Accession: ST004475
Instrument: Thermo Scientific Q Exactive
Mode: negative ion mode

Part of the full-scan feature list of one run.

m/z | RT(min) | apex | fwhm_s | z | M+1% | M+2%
206.057 | 1.23 | 9.8e4 | 9 | - | - | -
305.049 | 1.23 | 9.6e4 | 5 | - | - | -
313.239 | 1.24 | 3.0e5 | 3 | - | - | -
265.075 | 1.24 | 2.7e5 | 9 | - | - | -
241.217 | 1.24 | 2.7e5 | 3 | - | - | -
331.176 | 1.24 | 2.5e5 | 8 | - | - | -
304.159 | 1.24 | 2.5e5 | 3 | - | - | -
480.309 | 1.24 | 2.4e5 | 2 | - | - | -
327.254 | 1.24 | 2.0e5 | 3 | - | - | -
211.134 | 1.24 | 1.9e5 | 14 | - | - | -
315.181 | 1.24 | 1.9e5 | 9 | - | - | -
578.346 | 1.24 | 1.8e5 | 2 | - | - | -
375.035 | 1.24 | 1.8e5 | 3 | - | - | -
313.275 | 1.24 | 1.7e5 | 3 | - | - | -
311.223 | 1.24 | 1.7e5 | 3 | - | - | -
280.138 | 1.24 | 1.7e5 | 3 | - | - | -
361.182 | 1.24 | 1.6e5 | 9 | - | - | -
285.134 | 1.24 | 1.6e5 | 11 | - | - | -
355.286 | 1.24 | 1.5e5 | 3 | - | - | -
512.268 | 1.24 | 1.3e5 | 3 | - | - | -
345.155 | 1.24 | 1.2e5 | 7 | - | - | -
357.192 | 1.24 | 1.2e5 | 7 | - | - | -
369.301 | 1.24 | 1.2e5 | 4 | - | - | -
97.029 | 1.24 | 1.2e5 | 25 | - | - | -
393.213 | 1.24 | 1.1e5 | 9 | - | - | -
317.160 | 1.24 | 3.1e5 | 9 | - | - | -
333.156 | 1.24 | 2.9e5 | 9 | - | - | -
257.176 | 1.24 | 2.6e5 | 3 | - | - | -
309.171 | 1.24 | 2.6e5 | 4 | - | - | -
285.207 | 1.24 | 2.3e5 | 4 | - | - | -
236.105 | 1.24 | 2.1e5 | 3 | - | - | -
305.161 | 1.24 | 2.0e5 | 6 | - | - | -
195.139 | 1.24 | 2.0e5 | 5 | - | - | -
241.145 | 1.24 | 1.9e5 | 9 | - | - | -
315.145 | 1.24 | 1.8e5 | 10 | - | - | -
375.202 | 1.24 | 1.6e5 | 7 | - | - | -
287.150 | 1.24 | 1.6e5 | 10 | - | - | -
391.198 | 1.24 | 1.4e5 | 8 | - | - | -
235.974 | 1.24 | 1.4e5 | 14 | - | - | -
130.059 | 1.24 | 1.2e5 | 20 | - | - | -
329.190 | 1.24 | 1.2e5 | 9 | - | - | -
283.192 | 1.24 | 1.2e5 | 3 | - | - | -
180.034 | 1.24 | 1.2e5 | 9 | - | - | -
405.213 | 1.24 | 1.1e5 | 9 | - | - | -
351.166 | 1.24 | 1.1e5 | 9 | - | - | -
235.170 | 1.24 | 1.1e5 | 2 | - | - | -
227.165 | 1.24 | 1.1e5 | 9 | - | - | -
407.229 | 1.24 | 1.1e5 | 8 | - | - | -
207.139 | 1.24 | 1.1e5 | 14 | - | - | -
365.182 | 1.24 | 1.0e5 | 8 | - | - | -
225.113 | 1.24 | 9.5e4 | 5 | - | - | -
289.129 | 1.25 | 3.0e5 | 9 | - | - | -
239.129 | 1.25 | 3.0e5 | 9 | - | - | -
257.139 | 1.25 | 2.8e5 | 10 | - | - | -
275.150 | 1.25 | 2.7e5 | 10 | - | - | -
276.127 | 1.25 | 2.4e5 | 4 | - | - | -
335.171 | 1.25 | 2.4e5 | 9 | - | - | -
275.114 | 1.25 | 2.3e5 | 9 | - | - | -
349.187 | 1.25 | 2.1e5 | 10 | - | - | -
347.171 | 1.25 | 1.8e5 | 7 | - | - | -
283.029 | 1.25 | 1.7e5 | 10 | - | - | -
114.935 | 1.25 | 1.7e5 | 6 | - | - | -
159.103 | 1.25 | 1.6e5 | 17 | - | - | -
227.129 | 1.25 | 1.5e5 | 11 | - | - | -
299.150 | 1.25 | 1.5e5 | 13 | - | - | -
243.160 | 1.25 | 1.3e5 | 7 | - | - | -
329.161 | 1.25 | 1.2e5 | 6 | - | - | -
213.113 | 1.25 | 1.2e5 | 10 | - | - | -
359.208 | 1.25 | 1.0e5 | 6 | - | - | -
187.134 | 1.25 | 1.0e5 | 9 | - | - | -
111.009 | 1.25 | 1.0e5 | 14 | - | - | -
172.106 | 1.25 | 9.8e4 | 9 | - | - | -
301.129 | 1.25 | 9.8e4 | 13 | - | - | -
307.140 | 1.25 | 9.8e4 | 6 | - | - | -
285.171 | 1.25 | 9.3e4 | 8 | - | - | -
227.004 | 1.25 | 9.1e4 | 14 | - | - | -
373.223 | 1.25 | 8.9e4 | 8 | - | - | -
201.113 | 1.26 | 3.1e5 | 11 | - | - | -
303.145 | 1.26 | 2.3e5 | 9 | - | - | -
117.929 | 1.26 | 2.0e5 | 6 | - | - | -
253.144 | 1.26 | 2.0e5 | 13 | - | - | -
127.077 | 1.26 | 1.9e5 | 11 | - | - | -
246.981 | 1.26 | 1.9e5 | 7 | - | - | -
231.124 | 1.26 | 1.7e5 | 10 | - | - | -
241.108 | 1.26 | 1.6e5 | 11 | - | - | -
173.118 | 1.26 | 1.6e5 | 14 | - | - | -
158.989 | 1.26 | 1.5e5 | 14 | - | - | -
257.103 | 1.26 | 1.5e5 | 9 | - | - | -
261.134 | 1.26 | 1.5e5 | 16 | - | - | -
229.144 | 1.26 | 1.3e5 | 11 | - | - | -
373.187 | 1.26 | 1.2e5 | 10 | - | - | -
182.921 | 1.26 | 1.1e5 | 3 | - | - | -
197.082 | 1.26 | 1.1e5 | 14 | - | - | -
161.936 | 1.26 | 1.1e5 | 6 | - | - | -
105.955 | 1.26 | 1.0e5 | 5 | - | - | -
121.072 | 1.26 | 8.8e4 | 13 | - | - | -
125.036 | 1.26 | 7.9e4 | 16 | - | - | -
127.997 | 1.27 | 2.4e5 | 13 | - | - | -
475.067 | 1.27 | 1.7e5 | 10 | - | - | -
271.119 | 1.27 | 1.6e5 | 9 | - | - | -
247.119 | 1.27 | 1.5e5 | 10 | - | - | -
150.056 | 1.27 | 1.5e5 | 15 | - | - | -
215.129 | 1.27 | 1.4e5 | 10 | - | - | -
139.020 | 1.27 | 1.3e5 | 13 | - | - | -
220.996 | 1.27 | 1.3e5 | 14 | - | - | -
202.029 | 1.27 | 1.2e5 | 16 | - | - | -
169.051 | 1.27 | 1.1e5 | 14 | - | - | -
216.096 | 1.27 | 8.3e4 | 6 | - | - | -
191.092 | 1.28 | 2.2e5 | 11 | - | - | -
181.009 | 1.28 | 1.8e5 | 9 | - | - | -
182.922 | 1.28 | 1.5e5 | 3 | - | - | -
175.097 | 1.28 | 1.2e5 | 7 | - | - | -
345.016 | 1.28 | 1.1e5 | 6 | - | - | -
108.046 | 1.28 | 8.4e4 | 12 | - | - | -
163.076 | 1.28 | 7.5e4 | 26 | - | - | -
160.070 | 1.28 | 7.1e4 | 7 | - | - | -
171.958 | 1.29 | 3.2e5 | 5 | - | - | -
173.045 | 1.29 | 3.2e5 | 9 | - | - | -
157.051 | 1.29 | 3.1e5 | 11 | - | - | -
476.060 | 1.29 | 2.8e5 | 10 | - | - | -
143.991 | 1.29 | 2.5e5 | 9 | - | - | -
84.028 | 1.29 | 2.2e5 | 21 | - | - | -
148.906 | 1.29 | 2.2e5 | 6 | - | - | -
157.872 | 1.29 | 1.8e5 | 7 | - | - | -
167.071 | 1.29 | 1.4e5 | 12 | - | - | -
128.045 | 1.29 | 1.3e5 | 13 | - | - | -
146.025 | 1.29 | 1.0e5 | 11 | - | - | -
83.001 | 1.29 | 9.7e4 | 17 | - | - | -
153.982 | 1.29 | 9.1e4 | 6 | - | - | -
140.072 | 1.29 | 7.4e4 | 13 | - | - | -
440.223 | 1.29 | 6.2e4 | 3 | - | - | -
236.971 | 1.30 | 3.2e5 | 14 | - | - | -
129.019 | 1.30 | 3.2e5 | 14 | - | - | -
173.082 | 1.30 | 3.0e5 | 11 | - | - | -
149.945 | 1.30 | 3.0e5 | 6 | - | - | -
219.087 | 1.30 | 2.3e5 | 10 | - | - | -
103.957 | 1.30 | 2.3e5 | 6 | - | - | -
456.182 | 1.30 | 2.2e5 | 5 | - | - | -
169.850 | 1.30 | 2.1e5 | 5 | - | - | -
138.988 | 1.30 | 2.0e5 | 10 | - | - | -
122.025 | 1.30 | 2.0e5 | 15 | - | - | -
412.192 | 1.30 | 1.7e5 | 5 | - | - | -
115.004 | 1.30 | 1.7e5 | 15 | - | - | -
263.012 | 1.30 | 1.6e5 | 7 | - | - | -
173.956 | 1.30 | 1.5e5 | 5 | - | - | -
90.028 | 1.30 | 1.4e5 | 10 | - | - | -
72.993 | 1.30 | 1.4e5 | 17 | - | - | -
110.976 | 1.30 | 1.4e5 | 7 | - | - | -
235.119 | 1.30 | 1.3e5 | 7 | - | - | -
135.971 | 1.30 | 1.2e5 | 15 | - | - | -
157.871 | 1.30 | 1.1e5 | 9 | - | - | -
232.975 | 1.30 | 1.1e5 | 13 | - | - | -
387.026 | 1.30 | 1.0e5 | 5 | - | - | -
163.040 | 1.30 | 1.0e5 | 10 | - | - | -
156.001 | 1.30 | 9.4e4 | 13 | - | - | -
170.082 | 1.30 | 8.9e4 | 6 | - | - | -
159.869 | 1.30 | 8.5e4 | 3 | - | - | -
186.077 | 1.30 | 8.3e4 | 5 | - | - | -
153.056 | 1.30 | 8.3e4 | 13 | - | - | -
82.954 | 1.30 | 7.8e4 | 8 | - | - | -
163.061 | 1.30 | 6.3e4 | 4 | - | - | -
176.817 | 1.31 | 2.9e5 | 5 | - | - | -
454.188 | 1.31 | 2.8e5 | 9 | - | - | -
99.009 | 1.31 | 2.7e5 | 12 | - | - | -
147.066 | 1.31 | 2.6e5 | 10 | - | - | -
167.851 | 1.31 | 2.2e5 | 3 | - | - | -
94.972 | 1.31 | 2.0e5 | 15 | - | - | -
229.108 | 1.31 | 2.0e5 | 9 | - | - | -
164.035 | 1.31 | 1.8e5 | 10 | - | - | -
496.045 | 1.31 | 1.5e5 | 9 | - | - | -
130.051 | 1.31 | 1.5e5 | 13 | - | - | -
239.033 | 1.31 | 1.4e5 | 9 | - | - | -
227.092 | 1.31 | 1.3e5 | 7 | - | - | -
141.056 | 1.31 | 1.3e5 | 14 | - | - | -
381.009 | 1.31 | 1.1e5 | 7 | - | - | -
484.213 | 1.31 | 1.1e5 | 3 | - | - | -
92.034 | 1.31 | 1.1e5 | 13 | - | - | -
130.061 | 1.31 | 1.0e5 | 11 | - | - | -
146.046 | 1.31 | 1.0e5 | 6 | - | - | -
171.848 | 1.31 | 9.8e4 | 2 | - | - | -
219.124 | 1.31 | 9.7e4 | 9 | - | - | -
127.015 | 1.31 | 8.7e4 | 12 | - | - | -
316.979 | 1.31 | 7.6e4 | 5 | - | - | -
199.061 | 1.31 | 7.1e4 | 13 | - | - | -
205.108 | 1.31 | 6.7e4 | 5 | - | - | -
117.019 | 1.32 | 2.8e5 | 24 | - | - | -
115.921 | 1.32 | 2.0e5 | 13 | - | - | -
189.077 | 1.32 | 1.9e5 | 11 | - | - | -
158.082 | 1.32 | 1.8e5 | 13 | - | - | -
159.030 | 1.32 | 1.6e5 | 7 | - | - | -
144.067 | 1.32 | 1.2e5 | 16 | - | - | -
157.994 | 1.32 | 1.0e5 | 13 | - | - | -
245.139 | 1.32 | 9.9e4 | 14 | - | - | -
173.995 | 1.32 | 8.8e4 | 10 | - | - | -
168.066 | 1.32 | 8.4e4 | 23 | - | - | -
83.050 | 1.32 | 7.6e4 | 13 | - | - | -
232.119 | 1.32 | 7.5e4 | 3 | - | - | -
243.087 | 1.32 | 6.4e4 | 3 | - | - | -
133.051 | 1.33 | 2.2e5 | 9 | - | - | -
116.035 | 1.33 | 1.9e5 | 13 | - | - | -
200.986 | 1.33 | 1.7e5 | 14 | - | - | -
143.035 | 1.33 | 1.5e5 | 10 | - | - | -
183.066 | 1.33 | 1.5e5 | 18 | - | - | -
126.936 | 1.33 | 1.3e5 | 10 | - | - | -
172.098 | 1.33 | 1.2e5 | 10 | - | - | -
125.061 | 1.33 | 1.1e5 | 14 | - | - | -
153.017 | 1.33 | 1.0e5 | 10 | - | - | -
153.031 | 1.33 | 7.3e4 | 11 | - | - | -
216.106 | 1.33 | 6.7e4 | 3 | - | - | -
205.049 | 1.33 | 6.4e4 | 3 | - | - | -
202.091 | 1.34 | 2.6e5 | 10 | - | - | -
187.061 | 1.34 | 2.5e5 | 9 | - | - | -
110.025 | 1.34 | 1.2e5 | 12 | - | - | -
142.051 | 1.34 | 9.8e4 | 16 | - | - | -
128.933 | 1.34 | 9.0e4 | 13 | - | - | -
203.056 | 1.34 | 8.4e4 | 9 | - | - | -
74.024 | 1.34 | 7.6e4 | 33 | - | - | -
156.067 | 1.34 | 7.3e4 | 13 | - | - | -
87.020 | 1.34 | 6.7e4 | 23 | - | - | -
104.021 | 1.35 | 2.7e5 | 11 | - | - | -
116.935 | 1.35 | 1.8e5 | 14 | - | - | -
178.051 | 1.35 | 9.4e4 | 12 | - | - | -
139.023 | 1.35 | 7.1e4 | 19 | - | - | -
144.992 | 1.35 | 6.6e4 | 18 | - | - | -
203.033 | 1.35 | 6.1e4 | 5 | - | - | -
96.009 | 1.35 | 6.1e4 | 5 | - | - | -
459.327 | 1.35 | 6.0e4 | 7 | - | - | -
93.035 | 1.36 | 2.8e5 | 16 | - | - | -
100.946 | 1.36 | 1.2e5 | 7 | - | - | -
130.944 | 1.36 | 9.7e4 | 14 | - | - | -
108.022 | 1.36 | 7.6e4 | 14 | - | - | -
142.917 | 1.36 | 6.8e4 | 4 | - | - | -
77.015 | 1.36 | 6.8e4 | 12 | - | - | -
119.077 | 1.36 | 6.1e4 | 15 | - | - | -
144.045 | 1.37 | 2.9e5 | 16 | - | - | -
119.947 | 1.37 | 1.7e5 | 15 | - | - | -
183.005 | 1.37 | 1.3e5 | 15 | - | - | -
429.166 | 1.37 | 1.2e5 | 6 | - | - | -
100.934 | 1.37 | 6.4e4 | 5 | - | - | -
180.030 | 1.37 | 6.2e4 | 6 | - | - | -
188.035 | 1.37 | 5.2e4 | 3 | - | - | -
427.169 | 1.38 | 3.3e5 | 7 | - | - | -
283.080 | 1.38 | 2.9e5 | 9 | - | - | -
410.222 | 1.38 | 2.7e5 | 6 | 1 | 27 | 31
277.015 | 1.38 | 1.2e5 | 6 | - | - | -
409.253 | 1.38 | 1.2e5 | 5 | - | - | -
172.040 | 1.38 | 1.1e5 | 12 | - | - | -
136.862 | 1.39 | 2.9e5 | 17 | - | - | -
120.038 | 1.39 | 2.2e5 | 26 | - | - | -
353.014 | 1.39 | 1.2e5 | 5 | - | - | -
166.014 | 1.39 | 1.2e5 | 14 | - | - | -
278.995 | 1.39 | 1.1e5 | 5 | - | - | -
449.173 | 1.39 | 8.7e4 | 7 | - | - | -
127.874 | 1.39 | 8.6e4 | 16 | - | - | -
275.036 | 1.39 | 7.0e4 | 4 | - | - | -
168.030 | 1.39 | 6.5e4 | 10 | - | - | -
151.061 | 1.39 | 6.5e4 | 34 | - | - | -
198.975 | 1.39 | 6.0e4 | 4 | - | - | -
351.034 | 1.39 | 5.5e4 | 3 | - | - | -
165.056 | 1.39 | 5.4e4 | 9 | - | - | -
226.062 | 1.39 | 5.3e4 | 4 | - | - | -
200.805 | 1.40 | 3.3e5 | 6 | - | - | -
203.799 | 1.40 | 2.3e5 | 6 | - | - | -
116.907 | 1.40 | 1.8e5 | 10 | - | - | -
141.030 | 1.40 | 8.1e4 | 8 | - | - | -
92.025 | 1.40 | 6.3e4 | 5 | - | - | -
182.046 | 1.40 | 5.6e4 | 21 | - | - | -
176.836 | 1.41 | 2.9e5 | 6 | - | - | -
118.904 | 1.41 | 1.5e5 | 14 | - | - | -
219.855 | 1.41 | 1.3e5 | 7 | - | - | -
173.843 | 1.41 | 1.2e5 | 4 | - | - | -
149.061 | 1.41 | 6.6e4 | 4 | - | - | -
160.897 | 1.41 | 6.2e4 | 7 | - | - | -
159.056 | 1.41 | 5.7e4 | 10 | - | - | -
156.866 | 1.42 | 2.6e5 | 7 | - | - | -
151.874 | 1.42 | 2.1e5 | 7 | - | - | -
171.831 | 1.42 | 1.8e5 | 12 | - | - | -
314.975 | 1.42 | 1.6e5 | 14 | - | - | -
654.302 | 1.42 | 1.5e5 | 12 | 1 | 38 | -
175.840 | 1.42 | 1.2e5 | 5 | - | - | -
842.582 | 1.42 | 6.4e4 | 15 | - | - | -
129.871 | 1.42 | 6.0e4 | 6 | - | - | -
84.022 | 1.42 | 5.5e4 | 8 | - | - | -
541.074 | 1.43 | 2.6e5 | 6 | - | - | -
333.091 | 1.43 | 1.7e5 | 13 | - | - | -
173.829 | 1.43 | 1.3e5 | 17 | - | - | -
150.887 | 1.43 | 1.2e5 | 16 | - | - | -
626.271 | 1.43 | 9.2e4 | 12 | - | - | -
817.579 | 1.43 | 9.1e4 | 23 | - | - | -
428.172 | 1.43 | 9.0e4 | 9 | - | - | -
176.981 | 1.43 | 9.0e4 | 17 | - | - | -
138.890 | 1.43 | 8.8e4 | 7 | - | - | -
180.860 | 1.43 | 8.4e4 | 7 | - | - | -
182.009 | 1.43 | 7.8e4 | 12 | - | - | -
451.038 | 1.43 | 7.0e4 | 7 | - | - | -
239.013 | 1.43 | 6.5e4 | 4 | - | - | -
179.842 | 1.43 | 5.6e4 | 4 | - | - | -
162.905 | 1.43 | 5.5e4 | 18 | - | - | -
191.859 | 1.43 | 5.1e4 | 4 | - | - | -
185.155 | 1.43 | 5.0e4 | 5 | - | - | -
171.832 | 1.44 | 3.2e5 | 15 | - | - | -
158.847 | 1.44 | 3.1e5 | 24 | - | - | -
138.860 | 1.44 | 1.8e5 | 12 | - | - | -
173.004 | 1.44 | 8.9e4 | 15 | - | - | -
206.057 | 1.44 | 7.9e4 | 7 | - | - | -
162.894 | 1.44 | 6.9e4 | 7 | - | - | -
178.859 | 1.44 | 6.2e4 | 9 | - | - | -
177.860 | 1.44 | 5.5e4 | 2 | - | - | -
174.861 | 1.44 | 5.0e4 | 6 | - | - | -
191.056 | 1.45 | 5.3e4 | 3 | - | - | -
213.113 | 1.45 | 5.1e4 | 13 | - | - | -
543.071 | 1.46 | 2.7e5 | 6 | 1 | 20 | 28
168.832 | 1.46 | 1.7e5 | 16 | - | - | -
192.049 | 1.46 | 1.6e5 | 12 | - | - | -
867.594 | 1.46 | 5.4e4 | 13 | - | - | -
128.999 | 1.46 | 3.1e5 | 21 | - | - | -
816.531 | 1.46 | 1.3e5 | 19 | - | - | -
514.284 | 1.46 | 1.2e5 | 12 | - | - | -
144.870 | 1.46 | 1.2e5 | 19 | - | - | -
210.931 | 1.46 | 7.2e4 | 16 | - | - | -
738.508 | 1.46 | 5.5e4 | 13 | - | - | -
125.024 | 1.46 | 4.3e4 | 11 | - | - | -
140.036 | 1.46 | 4.1e4 | 12 | - | - | -
166.836 | 1.47 | 3.0e5 | 16 | - | - | -
869.610 | 1.47 | 9.9e4 | 23 | - | - | -
152.884 | 1.47 | 9.5e4 | 17 | - | - | -
227.023 | 1.47 | 9.0e4 | 14 | - | - | -
170.911 | 1.47 | 8.5e4 | 16 | - | - | -
121.944 | 1.47 | 5.9e4 | 8 | - | - | -
156.998 | 1.47 | 4.7e4 | 15 | - | - | -
161.045 | 1.48 | 1.4e5 | 13 | - | - | -
168.914 | 1.48 | 1.0e5 | 17 | - | - | -
76.012 | 1.48 | 4.7e4 | 14 | - | - | -
130.957 | 1.49 | 1.0e5 | 16 | - | - | -
248.973 | 1.49 | 9.5e4 | 16 | - | - | -
252.941 | 1.49 | 8.7e4 | 20 | - | - | -
792.531 | 1.49 | 6.1e4 | 13 | - | - | -
844.563 | 1.49 | 5.5e4 | 17 | - | - | -
818.527 | 1.49 | 5.1e4 | 14 | - | - | -
180.030 | 1.49 | 3.2e4 | 6 | - | - | -
146.867 | 1.50 | 1.2e5 | 19 | - | - | -
194.956 | 1.50 | 1.1e5 | 16 | - | - | -
817.534 | 1.50 | 7.1e4 | 14 | - | - | -
214.988 | 1.50 | 6.1e4 | 15 | - | - | -
178.978 | 1.50 | 4.2e4 | 11 | - | - | -
186.085 | 1.50 | 3.7e4 | 9 | - | - | -
241.217 | 1.50 | 3.5e4 | 8 | - | - | -
203.056 | 1.50 | 3.1e4 | 9 | - | - | -
131.035 | 1.51 | 1.4e5 | 25 | - | - | -
246.008 | 1.51 | 9.9e4 | 26 | - | - | -
88.015 | 1.51 | 3.9e4 | 24 | - | - | -
885.549 | 1.51 | 3.6e4 | 12 | - | - | -
75.029 | 1.51 | 3.3e4 | 9 | - | - | -
123.045 | 1.52 | 3.9e4 | 5 | - | - | -
130.996 | 1.53 | 1.9e5 | 21 | - | - | -
198.954 | 1.53 | 1.4e5 | 20 | - | - | -
128.892 | 1.53 | 6.3e4 | 17 | - | - | -
82.954 | 1.53 | 5.9e4 | 16 | - | - | -
275.046 | 1.53 | 5.0e4 | 15 | - | - | -
191.056 | 1.53 | 3.6e4 | 4 | - | - | -
177.860 | 1.53 | 3.0e4 | 3 | - | - | -
116.935 | 1.54 | 1.0e5 | 6 | - | - | -
130.889 | 1.54 | 6.7e4 | 16 | - | - | -
197.958 | 1.54 | 4.7e4 | 15 | - | - | -
165.067 | 1.54 | 3.1e4 | 10 | - | - | -
319.056 | 1.54 | 3.0e4 | 5 | - | - | -
153.982 | 1.55 | 4.9e4 | 18 | - | - | -
155.035 | 1.55 | 3.3e4 | 13 | - | - | -
149.001 | 1.55 | 3.3e4 | 6 | - | - | -
86.025 | 1.56 | 6.0e4 | 20 | - | - | -
122.061 | 1.56 | 3.9e4 | 11 | - | - | -
86.997 | 1.56 | 3.8e4 | 5 | - | - | -
250.019 | 1.57 | 6.8e4 | 15 | - | - | -
121.039 | 1.58 | 3.9e4 | 21 | - | - | -
164.042 | 1.58 | 3.3e4 | 11 | - | - | -
195.900 | 1.59 | 6.7e4 | 8 | - | - | -
188.035 | 1.59 | 5.2e4 | 17 | - | - | -
102.056 | 1.59 | 4.1e4 | 15 | - | - | -
766.538 | 1.59 | 3.6e4 | 11 | - | - | -
94.991 | 1.59 | 3.2e4 | 12 | - | - | -
148.864 | 1.60 | 3.6e4 | 12 | - | - | -
113.025 | 1.61 | 1.2e5 | 38 | - | - | -
169.017 | 1.61 | 7.6e4 | 22 | - | - | -
844.607 | 1.61 | 3.6e4 | 9 | - | - | -
135.047 | 1.62 | 3.1e4 | 13 | - | - | -
218.965 | 1.62 | 2.9e4 | 21 | - | - | -
129.006 | 1.66 | 7.4e4 | 32 | - | - | -
93.021 | 1.66 | 3.4e4 | 21 | - | - | -
158.871 | 1.69 | 4.8e4 | 16 | - | - | -
130.017 | 1.73 | 4.4e4 | 17 | - | - | -
197.720 | 1.74 | 5.7e4 | 4 | - | - | -
121.073 | 1.74 | 3.9e4 | 9 | - | - | -
131.014 | 1.75 | 4.7e4 | 19 | - | - | -
269.838 | 1.79 | 2.9e4 | 10 | - | - | -
221.852 | 1.81 | 1.2e5 | 31 | - | - | -
179.842 | 1.81 | 6.8e4 | 19 | - | - | -
301.826 | 1.81 | 4.0e4 | 7 | - | - | -
259.816 | 1.83 | 2.3e5 | 7 | - | - | -
136.017 | 1.83 | 6.9e4 | 48 | - | - | -
253.827 | 1.83 | 4.4e4 | 7 | - | - | -
